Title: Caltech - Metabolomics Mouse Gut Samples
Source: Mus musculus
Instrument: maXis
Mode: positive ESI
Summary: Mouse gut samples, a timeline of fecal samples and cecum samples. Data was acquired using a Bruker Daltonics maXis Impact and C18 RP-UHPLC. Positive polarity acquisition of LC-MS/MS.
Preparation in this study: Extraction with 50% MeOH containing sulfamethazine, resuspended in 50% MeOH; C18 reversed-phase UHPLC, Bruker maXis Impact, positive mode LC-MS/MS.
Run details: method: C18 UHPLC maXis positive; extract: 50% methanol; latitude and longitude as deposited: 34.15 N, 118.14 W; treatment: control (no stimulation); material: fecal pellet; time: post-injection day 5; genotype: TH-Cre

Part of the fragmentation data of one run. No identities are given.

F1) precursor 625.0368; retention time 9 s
masses = [393.970,455.987,475.996,477.989,540.007,558.018,622.029,623.032]
heights = [2,2,2,5,11,3,100,18]

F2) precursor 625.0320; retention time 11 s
masses = [393.971,475.992,477.989,540.006,558.017,622.029,623.032]
heights = [2,2,4,11,4,100,18]

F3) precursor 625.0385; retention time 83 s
masses = [393.971,413.979,455.988,475.994,477.991,540.007,558.016,622.029,623.031]
heights = [3,2,3,3,5,13,4,100,18]

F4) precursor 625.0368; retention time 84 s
masses = [393.971,455.985,475.993,477.990,540.006,541.008,558.017,622.029,623.032]
heights = [3,2,3,5,11,2,4,100,21]

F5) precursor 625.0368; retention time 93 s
masses = [393.973,455.988,475.995,477.990,540.007,541.009,558.016,622.029,623.032]
heights = [3,2,2,4,11,2,4,100,20]

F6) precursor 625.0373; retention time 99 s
masses = [393.971,475.996,477.990,540.006,558.018,622.029,623.031]
heights = [2,2,4,11,4,100,18]

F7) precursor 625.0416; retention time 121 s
masses = [393.971,475.995,477.989,540.006,558.016,622.029,623.032]
heights = [2,2,5,11,4,100,19]

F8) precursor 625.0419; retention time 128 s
masses = [393.970,475.995,477.989,540.006,558.018,622.029,623.032]
heights = [2,3,5,11,4,100,19]

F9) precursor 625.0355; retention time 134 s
masses = [393.970,413.977,455.989,475.994,477.989,540.006,558.016,622.029,623.032]
heights = [3,2,2,3,5,12,4,100,19]

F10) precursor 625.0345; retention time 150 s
masses = [393.973,455.988,475.995,477.988,540.007,558.017,622.029,623.032]
heights = [2,2,2,4,12,4,100,19]

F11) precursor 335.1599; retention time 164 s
masses = [101.059,135.055,210.122,235.108,236.109,335.159]
heights = [5,8,4,80,16,100]

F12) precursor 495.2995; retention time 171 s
masses = [84.080,100.075,120.083,129.139,149.059,155.117,226.098,324.161,421.213,466.270,467.270,478.261,479.279,495.297]
heights = [17,9,6,7,6,9,6,12,11,34,10,9,6,100]

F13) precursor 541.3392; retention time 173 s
masses = [84.080,112.111,129.140,130.064,151.071,156.077,191.071,248.130,277.186,360.227,362.242,377.257,524.317,541.340]
heights = [6,9,7,6,7,6,79,11,6,7,6,24,8,100]

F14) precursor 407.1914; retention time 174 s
masses = [84.080,206.117,264.143,349.183,350.185,407.190]
heights = [3,3,3,30,9,100]

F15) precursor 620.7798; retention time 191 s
masses = [289.940,331.954,351.960,353.954,393.971,413.977,415.973,455.989,475.994,477.990,478.988,540.006,541.007,558.017]
heights = [7,13,7,6,23,14,15,20,18,38,5,100,12,31]

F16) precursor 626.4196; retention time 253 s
masses = [394.979,478.989,540.003,541.009,559.019,622.029,623.033,624.035,626.427]
heights = [3,6,3,12,3,4,100,27,2]

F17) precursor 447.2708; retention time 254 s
masses = [110.071,156.076,197.130,202.170,404.290,445.257,447.272]
heights = [11,7,6,5,11,19,100]

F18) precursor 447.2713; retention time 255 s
masses = [110.071,445.254,447.272]
heights = [9,12,100]

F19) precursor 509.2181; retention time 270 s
masses = [411.250,412.254,429.262,430.267]
heights = [100,30,30,8]

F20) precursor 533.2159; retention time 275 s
masses = [142.938,144.934,160.948,399.228,413.267,414.269,417.239,418.245,435.252,436.257,465.253,533.216]
heights = [100,2,2,2,13,4,11,5,7,2,2,18]

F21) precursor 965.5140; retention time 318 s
masses = [453.304,456.317,495.308,496.314,497.318,919.540,965.506]
heights = [5,4,100,27,15,6,18]

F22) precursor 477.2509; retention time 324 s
masses = [133.103,149.133,171.114,187.147,395.228,413.238,414.241,431.246,432.249,433.248,449.259,450.261,451.249,475.337]
heights = [7,6,5,6,13,25,5,70,24,8,100,24,6,9]

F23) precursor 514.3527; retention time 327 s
masses = [161.131,413.249,431.246,465.251,514.353]
heights = [3,2,6,3,100]

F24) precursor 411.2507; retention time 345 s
masses = [411.250]
heights = [100]

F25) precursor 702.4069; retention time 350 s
masses = [215.135,287.178,333.180,334.184,335.187,437.196,446.268,474.256,587.342,644.010,645.013]
heights = [3,12,100,16,6,6,6,10,9,20,4]

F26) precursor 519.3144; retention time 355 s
masses = [184.073,413.233,431.255,449.256,461.311,462.310,467.264,519.315]
heights = [2,2,2,4,21,4,2,100]

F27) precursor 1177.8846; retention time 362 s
masses = [339.268,357.279,358.282,359.286,375.289,376.293,785.592,786.595]
heights = [7,100,27,3,16,4,9,5]

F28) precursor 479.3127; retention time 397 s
masses = [109.102,479.312]
heights = [6,100]

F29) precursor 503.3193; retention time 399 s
masses = [445.313,446.316,503.320]
heights = [14,5,100]

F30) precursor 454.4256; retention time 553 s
masses = [121.101,138.126,139.130,166.122,167.124,168.125,184.134,268.301,270.317,271.317,408.421,409.425,436.409,437.422]
heights = [11,59,15,89,17,8,33,27,100,25,35,8,24,7]

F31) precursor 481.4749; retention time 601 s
masses = [184.885,198.184,225.233,226.216,227.220,243.240,282.280,283.284,299.303,310.311,481.477]
heights = [6,7,7,86,11,6,100,15,8,8,6]

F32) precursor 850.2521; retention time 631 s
masses = [223.063,281.053,285.012,299.061,341.019,355.070,356.072,357.067,359.029,360.032,371.101,372.099,429.088,446.119]
heights = [25,12,12,36,21,100,30,24,23,13,35,15,20,14]

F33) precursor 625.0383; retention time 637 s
masses = [393.971,455.987,475.994,477.990,540.007,558.016,622.029,623.033]
heights = [3,2,2,5,12,4,100,19]

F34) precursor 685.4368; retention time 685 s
masses = [559.519,560.518,685.437]
heights = [2,1,100]

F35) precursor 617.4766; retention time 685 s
masses = [290.010,349.972,413.977,455.982,475.997,477.988,540.005,558.012,559.517,560.520,561.517,615.582]
heights = [3,3,4,6,5,6,24,8,100,43,7,4]

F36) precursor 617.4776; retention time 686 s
masses = [80.945,292.928,393.965,413.982,415.973,455.977,475.997,477.991,540.009,558.017,559.517,560.523,561.532,615.579]
heights = [4,3,7,4,4,4,6,6,22,5,100,28,7,6]

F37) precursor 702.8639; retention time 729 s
masses = [90.977,158.963,226.951,227.954,294.938,362.925,430.909]
heights = [7,24,100,2,5,16,5]
